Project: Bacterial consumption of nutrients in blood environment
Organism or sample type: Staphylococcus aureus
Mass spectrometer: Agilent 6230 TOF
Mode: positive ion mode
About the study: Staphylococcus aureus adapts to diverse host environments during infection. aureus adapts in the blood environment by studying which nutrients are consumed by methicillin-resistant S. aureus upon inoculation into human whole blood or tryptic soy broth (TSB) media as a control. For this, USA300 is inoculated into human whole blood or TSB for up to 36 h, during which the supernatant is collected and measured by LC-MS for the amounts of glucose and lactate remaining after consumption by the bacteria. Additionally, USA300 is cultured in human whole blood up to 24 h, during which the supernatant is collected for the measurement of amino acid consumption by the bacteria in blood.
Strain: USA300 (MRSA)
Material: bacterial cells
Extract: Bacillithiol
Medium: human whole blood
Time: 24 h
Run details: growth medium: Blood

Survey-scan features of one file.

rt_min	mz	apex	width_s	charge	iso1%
6.35	654.300	5.4e4	13	1	31
6.35	160.036	1.6e4	15	-	-
6.35	490.291	8.5e3	13	-	-
6.37	722.286	2.8e4	12	1	32
6.37	534.302	1.3e4	13	1	31
6.37	790.275	1.3e4	13	-	-
6.37	649.404	9.5e3	11	1	38
6.38	671.376	1.1e4	14	1	43
6.42	195.088	4.9e4	23	-	-
6.42	212.104	2.5e4	23	-	-
6.42	244.031	1.5e4	22	-	-
6.42	380.007	1.5e4	20	-	-
6.42	583.967	9.1e3	21	-	-
6.43	176.042	3.6e4	21	-	-
6.43	290.038	1.6e4	22	-	-
6.43	263.161	1.1e4	16	-	-
6.43	217.063	9.7e3	12	-	-
6.45	285.132	1.3e4	16	-	-
6.45	515.981	1.1e4	21	-	-
6.45	504.340	8.0e3	9	-	-
6.47	222.049	2.4e4	23	-	-
6.47	312.020	2.2e4	23	-	-
6.47	263.157	1.1e4	11	-	-
6.48	447.994	1.2e4	22	-	-
6.48	575.418	1.1e4	82	-	-
6.48	516.302	1.0e4	5	-	-
6.48	406.333	8.2e3	70	-	-
6.50	619.440	8.3e3	70	-	-
6.51	560.525	9.6e3	68	-	-
6.51	413.317	8.7e3	23	-	-
6.53	217.107	1.6e4	100	-	-
6.53	98.058	1.4e4	76	-	-
6.53	141.088	1.0e4	93	-	-
6.53	881.366	1.0e4	101	-	-
6.55	169.087	1.2e4	114	-	-
6.55	362.085	9.0e3	38	-	-
6.55	305.164	8.9e3	119	-	-
6.56	537.398	2.7e4	69	1	40
6.56	124.072	2.2e4	158	-	-
6.56	559.521	2.0e4	69	-	-
